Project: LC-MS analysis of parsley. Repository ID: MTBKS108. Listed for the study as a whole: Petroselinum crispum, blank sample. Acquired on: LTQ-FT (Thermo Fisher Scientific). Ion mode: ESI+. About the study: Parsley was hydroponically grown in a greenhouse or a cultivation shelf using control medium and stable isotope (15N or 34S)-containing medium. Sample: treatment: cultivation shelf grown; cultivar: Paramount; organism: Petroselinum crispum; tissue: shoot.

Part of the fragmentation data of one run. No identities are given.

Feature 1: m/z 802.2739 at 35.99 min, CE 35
mz int
301.175 100
302.178 71
476.414 35
506.414 35
513.202 29
523.328 49
625.750 36
631.257 73
652.589 47
671.577 36
756.303 64
757.992 56
758.628 29
784.102 58
785.087 40
786.244 69
789.958 41
792.278 45

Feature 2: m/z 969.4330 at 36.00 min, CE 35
mz int
362.344 15
470.249 10
480.102 18
512.086 22
540.292 9
545.327 16
578.379 20
674.108 18
758.374 7
759.613 20
793.722 29
819.436 4
838.504 34
846.412 3
847.889 21
920.466 10
954.490 100

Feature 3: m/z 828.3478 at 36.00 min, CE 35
mz int
403.160 27
417.224 60
485.532 20
491.371 16
503.210 24
511.400 27
665.272 41
667.181 90
694.286 36
722.544 25
727.287 39
764.812 16
768.269 66
777.080 53
785.124 17
810.801 39
812.356 25
816.923 100

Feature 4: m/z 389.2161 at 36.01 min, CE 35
mz int
163.129 5
173.154 8
191.138 31
209.118 18
227.002 100
339.306 2
345.199 2
366.352 3
371.242 12

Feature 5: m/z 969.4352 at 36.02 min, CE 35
mz int
500.466 50
524.219 14
543.459 31
611.526 20
659.120 30
676.055 31
688.745 31
737.892 33
757.703 17
759.718 24
794.492 70
836.517 15
940.764 100
952.064 94
952.845 31

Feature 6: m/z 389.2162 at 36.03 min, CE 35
mz int
133.001 2
163.125 5
173.115 8
191.143 29
209.096 14
227.045 100
350.999 2
371.138 9

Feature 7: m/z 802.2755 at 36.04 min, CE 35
mz int
344.189 18
504.455 20
538.325 26
554.370 31
569.081 32
573.581 30
577.353 52
590.607 19
601.349 39
633.409 34
652.234 18
657.435 44
679.651 76
724.139 23
752.482 23
761.009 53
783.045 100
783.944 44

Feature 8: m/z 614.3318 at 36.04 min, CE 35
mz int
287.124 19
288.187 19
289.175 7
290.112 6
366.237 5
437.074 8
449.058 8
450.160 35
451.169 58
452.117 100
482.237 4
483.778 5
548.371 5
569.447 6
570.166 10
578.310 17
596.037 28
605.383 4

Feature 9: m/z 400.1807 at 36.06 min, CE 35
mz int
135.075 56
213.132 11
231.117 31
243.175 9
329.157 4
346.966 56
365.094 100
381.185 3
382.252 7
382.905 20

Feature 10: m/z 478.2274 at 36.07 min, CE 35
mz int
145.066 4
165.049 5
244.788 10
263.165 79
281.126 11
295.021 5
315.681 21
316.290 100
331.268 28
346.243 5
349.196 13
418.063 7
424.432 7
425.062 23
442.447 24
443.129 5
460.386 22
469.067 11

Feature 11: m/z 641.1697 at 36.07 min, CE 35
mz int
317.133 32
461.271 2
479.093 100
623.406 3

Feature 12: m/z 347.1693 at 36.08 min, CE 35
mz int
144.966 11
147.149 26
148.021 21
149.079 16
167.156 33
168.119 9
185.026 62
201.003 14
201.959 10
243.121 10
248.306 8
283.350 11
286.964 9
301.229 25
303.280 15
311.108 10
328.384 39
329.220 100

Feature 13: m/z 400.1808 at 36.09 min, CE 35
mz int
135.038 41
213.062 9
231.011 22
243.065 5
329.176 2
346.397 3
347.043 30
364.826 100
382.690 21
391.406 2

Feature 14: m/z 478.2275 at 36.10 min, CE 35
mz int
147.949 3
230.107 3
245.147 3
263.020 54
279.203 4
281.246 11
316.114 100
329.014 4
331.207 18
349.156 13
402.910 4
424.854 8
434.171 4
442.077 4
442.925 13
459.722 3
460.354 18
461.302 4

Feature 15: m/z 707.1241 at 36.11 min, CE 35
mz int
260.957 3
315.126 2
363.066 8
379.164 3
381.000 100
543.136 14
544.876 5
688.259 3

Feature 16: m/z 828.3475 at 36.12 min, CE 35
mz int
254.219 20
350.960 28
443.081 30
471.368 31
478.482 18
496.303 42
503.359 64
504.118 28
517.123 32
526.473 21
635.394 30
665.330 100
678.316 57
757.594 72
780.541 18
784.459 19
809.051 27
811.619 64

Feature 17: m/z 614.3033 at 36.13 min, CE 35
mz int
287.109 13
288.120 29
289.166 16
290.103 15
436.253 9
437.243 6
449.261 22
450.259 51
451.113 68
452.154 100
466.237 5
481.460 5
482.713 5
569.361 10
570.256 8
595.391 14
596.278 34
597.277 7

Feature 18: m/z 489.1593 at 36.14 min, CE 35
mz int
144.059 24
145.042 18
213.218 18
313.128 17
314.149 17
335.284 22
356.172 17
357.318 21
359.176 13
365.146 25
366.140 25
385.185 14
442.816 49
445.235 57
453.284 30
470.302 100
471.397 89
480.030 14

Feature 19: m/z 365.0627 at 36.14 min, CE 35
mz int
130.102 15
170.915 17
178.995 17
189.208 17
201.024 86
202.156 56
203.056 48
217.107 16
231.116 10
275.203 13
288.859 13
307.038 31
321.099 12
328.259 19
334.275 20
346.242 81
347.215 100
348.251 13

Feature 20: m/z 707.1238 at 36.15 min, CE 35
mz int
261.025 4
290.994 2
303.097 2
315.018 3
345.032 3
363.111 10
381.113 100
543.009 13
545.014 4
687.951 3
689.212 2

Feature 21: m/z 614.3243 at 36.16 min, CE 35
mz int
288.169 22
289.296 15
290.112 5
365.126 9
433.430 6
435.466 8
437.514 8
449.071 16
450.174 40
451.175 45
452.249 100
485.026 5
559.638 4
566.330 4
578.236 4
582.152 6
596.008 28
599.833 5

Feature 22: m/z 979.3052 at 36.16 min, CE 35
mz int
287.106 29
391.372 22
498.988 14
502.241 28
508.436 36
556.336 52
558.542 23
561.213 13
605.252 40
609.484 34
715.129 24
774.932 9
781.195 9
817.016 91
846.602 100
863.443 35
919.097 28
961.872 25

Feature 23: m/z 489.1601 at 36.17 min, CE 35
mz int
169.989 19
213.146 26
308.120 12
321.306 13
327.261 12
335.112 13
341.196 37
342.127 19
357.147 27
359.112 22
360.158 13
365.227 21
413.238 19
443.031 65
445.296 16
470.397 58
471.276 100
480.238 15

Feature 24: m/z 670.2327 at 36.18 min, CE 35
mz int
391.345 6
405.204 8
409.094 9
421.317 6
475.660 5
494.707 8
509.210 7
522.961 14
523.891 10
559.605 5
611.393 7
617.513 100
626.703 16
627.633 10
647.006 14
652.459 30
653.357 25
654.193 10

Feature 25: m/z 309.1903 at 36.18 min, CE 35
mz int
147.001 35
153.041 3
171.041 7
175.043 11
183.046 14
187.006 9
189.021 100
213.083 31
227.088 14
237.138 12
243.111 31
247.155 3
255.078 36
263.120 5
273.111 18
277.166 3
281.099 6
291.157 56

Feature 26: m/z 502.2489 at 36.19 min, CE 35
mz int
371.402 2
456.117 2
456.896 2
458.243 4
466.196 20
484.167 100
484.787 4
485.451 4
487.781 2
488.806 2
493.482 3

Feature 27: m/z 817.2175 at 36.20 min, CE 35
mz int
287.101 100

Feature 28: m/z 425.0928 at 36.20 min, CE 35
mz int
231.055 22
249.139 11
255.081 28
261.205 10
262.182 27
263.079 15
278.117 11
303.080 26
318.190 11
319.292 13
337.157 90
343.200 44
344.095 14
352.132 55
379.090 25
389.192 35
406.273 44
407.162 100

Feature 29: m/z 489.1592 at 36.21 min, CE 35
mz int
274.103 8
301.251 12
315.199 25
329.173 23
344.223 11
351.297 12
359.290 28
360.274 9
419.002 7
431.528 7
446.436 8
447.266 13
454.424 9
472.292 53
473.438 24
474.515 9
481.820 100
482.461 20

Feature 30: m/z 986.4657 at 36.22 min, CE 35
mz int
364.152 29
458.715 28
502.261 35
596.373 45
660.230 36
764.271 43
810.056 91
821.797 25
824.498 34
834.642 42
835.531 18
840.457 26
853.995 19
883.409 66
942.186 32
950.535 47
968.210 71
971.208 100

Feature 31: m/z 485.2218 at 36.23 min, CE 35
mz int
144.869 24
146.886 58
147.996 12
162.917 21
305.229 38
306.214 18
308.205 29
309.833 27
319.977 14
320.839 78
321.915 81
324.011 13
338.910 100
339.912 97
450.351 13
458.554 12
467.714 50
468.458 60

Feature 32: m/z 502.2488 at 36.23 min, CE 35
mz int
195.118 3
338.330 6
355.232 3
397.094 3
403.062 3
413.233 4
448.101 2
449.214 2
466.320 28
467.221 5
469.478 5
472.369 2
484.196 100

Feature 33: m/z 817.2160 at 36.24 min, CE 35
mz int
287.082 100

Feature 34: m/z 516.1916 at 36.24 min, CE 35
mz int
231.141 9
275.258 7
285.151 9
292.160 14
309.977 24
354.164 11
359.230 6
387.383 10
388.676 11
399.298 9
407.106 35
424.771 20
428.210 7
429.227 22
443.392 47
455.380 15
472.412 100
498.377 19

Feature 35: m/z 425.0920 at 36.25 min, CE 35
mz int
230.982 21
248.791 20
260.983 9
262.123 13
263.112 16
269.969 8
302.885 25
304.197 9
319.237 9
320.287 7
337.184 47
343.116 19
352.075 55
378.928 23
388.235 9
389.035 40
406.380 40
407.101 100

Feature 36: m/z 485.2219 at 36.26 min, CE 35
mz int
147.082 26
147.993 10
163.072 11
303.000 18
305.124 20
306.204 12
308.083 18
309.081 22
320.957 94
321.945 39
323.104 16
335.101 11
338.806 100
339.927 25
450.386 12
467.458 22
468.348 32
476.787 9

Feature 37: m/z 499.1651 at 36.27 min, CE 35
mz int
173.127 23
191.095 100
255.113 3
281.182 2
291.230 10
337.414 3
365.058 5
369.281 3
383.398 3
412.206 3
453.316 3
480.454 8
481.271 11
490.050 3

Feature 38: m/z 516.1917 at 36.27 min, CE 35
mz int
231.077 21
248.812 19
287.167 12
292.179 22
302.990 10
305.018 27
310.013 17
354.122 13
389.034 28
406.490 13
407.134 37
424.246 21
424.918 50
428.311 16
429.275 11
443.227 50
455.381 22
472.367 100

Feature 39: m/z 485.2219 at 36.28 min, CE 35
mz int
144.073 15
146.986 11
149.051 13
161.021 27
307.138 10
310.892 9
320.967 21
322.134 31
322.993 20
324.264 19
325.202 100
335.272 21
338.977 12
339.988 17
341.011 23
443.250 8
469.265 31
470.268 9

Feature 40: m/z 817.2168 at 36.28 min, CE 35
mz int
287.114 100
288.093 13

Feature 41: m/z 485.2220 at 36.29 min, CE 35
mz int
144.122 17
147.022 7
161.202 9
162.839 6
307.172 14
308.789 9
309.726 7
311.057 11
320.947 18
321.923 15
322.911 20
325.121 100
335.147 30
338.725 9
341.010 22
439.392 6
443.255 15
469.202 17

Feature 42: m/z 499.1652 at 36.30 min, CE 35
mz int
149.034 3
157.972 5
173.175 30
191.123 100
210.857 2
255.227 3
291.147 8
337.186 3
365.080 4
381.056 2
412.252 3
445.394 3
447.791 3
455.258 4
476.361 2
479.510 2
481.378 13
489.913 8

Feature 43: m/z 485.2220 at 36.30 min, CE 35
mz int
143.989 10
146.913 6
161.134 11
304.789 6
307.241 6
308.091 6
309.097 9
310.843 8
320.832 8
322.160 18
323.176 6
325.172 100
335.173 31
341.001 19
440.959 5
443.085 12
464.713 5
468.939 39

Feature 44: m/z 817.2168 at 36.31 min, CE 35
mz int
287.125 100
288.197 12

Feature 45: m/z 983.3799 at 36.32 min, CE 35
mz int
538.611 16
543.524 29
630.956 26
657.413 24
691.135 39
752.627 17
785.408 68
819.281 21
820.259 43
846.914 35
851.986 18
882.722 18
885.146 46
910.839 35
959.433 97
964.591 25
965.585 92
968.185 100

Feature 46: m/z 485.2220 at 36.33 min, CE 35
mz int
145.010 9
146.984 50
159.082 4
162.905 18
176.872 2
287.094 2
302.315 2
303.046 7
305.127 34
307.992 5
308.877 35
320.218 24
320.964 88
323.102 3
338.864 100
466.150 3
467.026 9

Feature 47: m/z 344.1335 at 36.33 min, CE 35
mz int
147.018 68
165.018 100
180.080 9
181.895 8
309.031 15
326.403 3

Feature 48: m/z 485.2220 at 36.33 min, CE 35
mz int
147.001 9
161.087 8
307.154 9
322.988 7
325.208 100
335.169 67
340.275 9
341.137 7
383.142 8
441.259 7
443.156 25
451.169 7
459.391 8
463.543 7
467.093 10
468.789 19
469.447 24
478.029 12

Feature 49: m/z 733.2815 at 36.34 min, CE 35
mz int
244.068 6
271.189 7
295.271 4
313.276 20
331.227 44
445.402 3
463.293 31
556.375 2
566.428 2
584.436 4
601.404 8
676.315 9
688.301 2
715.754 9
716.389 100

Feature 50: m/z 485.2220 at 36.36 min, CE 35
mz int
144.988 9
146.916 49
159.006 4
162.814 20
287.182 2
302.791 8
305.139 30
308.058 10
308.939 38
320.079 20
320.896 96
322.129 3
322.881 11
337.383 3
338.262 9
338.991 100
466.162 4
466.998 11

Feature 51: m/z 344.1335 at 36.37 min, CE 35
mz int
146.953 70
164.964 100
180.007 11
181.946 9
308.902 20

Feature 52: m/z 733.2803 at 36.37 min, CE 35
mz int
244.172 7
271.092 4
295.259 4
313.271 14
331.207 29
445.277 2
446.410 2
463.304 20
556.235 3
584.434 3
601.357 9
676.307 10
688.410 4
716.329 100

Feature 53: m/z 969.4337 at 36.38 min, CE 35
mz int
326.376 7
394.930 23
401.102 7
425.068 15
511.555 9
617.373 22
627.813 18
673.731 11
724.628 5
817.434 42
837.411 12
850.409 33
862.915 13
869.578 39
872.626 14
915.559 9
940.842 26
951.601 100

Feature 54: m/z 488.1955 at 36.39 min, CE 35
mz int
145.080 14
274.167 23
310.202 17
323.066 54
325.068 23
326.143 47
335.053 18
341.197 100
356.252 13
359.171 51
407.148 12
413.095 16
444.276 14
452.371 25
463.498 14
465.828 14
469.451 23
470.282 97

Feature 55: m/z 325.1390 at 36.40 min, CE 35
mz int
191.121 13
268.180 16
269.209 6
307.161 100

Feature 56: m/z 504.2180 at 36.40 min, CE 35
mz int
335.184 8
355.180 10
372.238 7
373.075 12
375.267 8
422.946 9
443.500 7
450.956 11
458.282 10
468.289 37
469.020 9
482.038 8
485.359 34
486.373 100
487.394 9
488.484 12
491.785 9
495.341 9

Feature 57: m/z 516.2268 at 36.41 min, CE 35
mz int
231.007 46
249.058 22
261.081 6
283.075 9
287.069 7
302.880 13
305.043 33
337.127 6
354.239 4
371.033 6
389.044 50
406.318 15
406.991 78
424.749 100
434.851 5
443.283 6
472.245 15
498.263 5

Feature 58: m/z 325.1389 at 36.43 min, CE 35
mz int
191.126 13
268.172 14
269.251 5
307.145 100

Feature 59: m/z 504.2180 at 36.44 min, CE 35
mz int
288.222 4
324.257 5
335.222 18
342.094 4
365.120 6
416.244 8
422.718 5
447.461 6
448.233 5
460.366 5
467.009 6
468.295 22
469.163 8
474.662 5
485.461 39
486.297 100
487.216 7
494.927 8

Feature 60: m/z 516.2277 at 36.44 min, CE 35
mz int
230.914 65
248.874 35
283.157 37
287.109 11
302.963 14
304.319 10
304.952 58
319.032 8
320.843 12
336.330 7
337.046 21
340.055 8
389.049 60
406.294 19
406.948 100
424.312 20
424.972 96
480.682 10

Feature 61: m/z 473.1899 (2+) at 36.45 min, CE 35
mz int
181.983 6
195.118 4
212.011 6
260.149 4
367.861 7
408.089 4
416.285 18
416.895 6
435.306 5
441.575 7
450.444 30
456.113 45
456.790 9
464.544 100
465.376 12
553.101 3
734.207 4
764.393 5

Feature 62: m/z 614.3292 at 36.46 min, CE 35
mz int
289.118 14
408.202 14
437.423 100
438.312 23
450.306 33
451.500 27
452.348 27
465.485 24
476.073 22
485.244 14
493.286 18
525.165 25
570.569 15
571.378 25
584.255 26
587.004 37
595.413 47
596.333 83

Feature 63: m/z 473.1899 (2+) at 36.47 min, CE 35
mz int
182.103 5
195.017 4
212.158 5
327.172 14
345.137 40
367.711 5
399.189 8
408.024 3
416.205 11
416.888 8
441.777 8
450.457 27
456.112 33
456.894 15
464.591 100
465.389 24
553.157 3
734.160 3

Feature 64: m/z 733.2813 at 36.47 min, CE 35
mz int
244.278 12
245.226 4
271.046 8
295.264 4
313.180 19
314.241 4
331.237 39
332.324 9
446.275 4
463.295 22
464.457 9
601.439 10
602.421 4
676.326 8
677.278 4
715.419 10
716.386 100
717.327 47

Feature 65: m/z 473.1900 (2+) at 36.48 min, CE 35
mz int
182.029 4
195.071 3
212.170 3
305.162 2
367.706 5
395.225 2
408.280 3
416.381 13
429.315 3
435.100 3
441.689 8
442.341 2
450.430 24
456.110 36
456.811 9
464.645 100
734.244 3
764.349 4

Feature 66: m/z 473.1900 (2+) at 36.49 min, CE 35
mz int
182.064 5
195.037 4
212.111 3
327.134 17
345.238 40
367.815 8
399.154 9
408.101 3
416.447 13
435.455 3
441.552 5
450.501 24
456.159 36
456.965 15
464.613 100
465.363 30
734.221 4
764.305 3

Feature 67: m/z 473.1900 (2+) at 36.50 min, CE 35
mz int
181.973 7
195.160 5
212.134 4
305.127 4
327.277 6
345.183 15
367.873 10
399.377 4
407.570 3
416.493 17
435.470 3
441.916 9
450.444 28
455.658 10
456.428 36
457.324 4
464.581 100
465.388 24

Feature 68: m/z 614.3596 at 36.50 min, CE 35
mz int
289.031 11
436.366 20
437.395 40
438.389 33
476.193 11
481.348 11
500.313 15
539.473 17
544.500 11
568.343 16
571.226 21
577.792 22
578.407 15
582.579 10
593.118 14
596.115 100
597.241 18
600.246 15

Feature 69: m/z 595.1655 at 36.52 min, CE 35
mz int
457.186 33
475.188 13
481.175 3
499.179 5
511.213 10
523.232 6
529.187 14
541.336 7
559.276 22
577.169 100

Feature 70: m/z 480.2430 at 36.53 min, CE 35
mz int
317.091 42
318.124 100
462.321 6

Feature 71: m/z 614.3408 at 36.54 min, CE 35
mz int
405.762 26
435.436 27
437.443 68
450.435 60
451.130 27
452.495 80
453.344 27
481.435 38
486.273 54
492.114 36
496.676 43
532.883 41
539.378 40
552.143 31
562.696 33
563.689 42
595.791 100
596.478 88

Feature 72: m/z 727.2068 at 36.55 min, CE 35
mz int
271.111 100
282.915 2
313.168 2
403.083 3
415.278 3
433.155 59
445.178 2
514.786 3
560.443 2
564.621 8
565.224 80
577.312 4
595.065 14
611.537 2
656.436 3
690.881 3
708.418 11
709.430 12

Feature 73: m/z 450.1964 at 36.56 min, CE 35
mz int
139.044 11
167.012 98
173.092 10
185.048 9
241.224 9
248.945 13
269.284 10
287.139 26
288.158 22
360.392 9
373.185 39
379.104 18
397.166 87
414.337 39
415.133 82
431.254 26
432.251 53
433.013 100

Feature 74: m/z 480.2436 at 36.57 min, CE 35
mz int
317.102 41
318.087 100
462.240 4
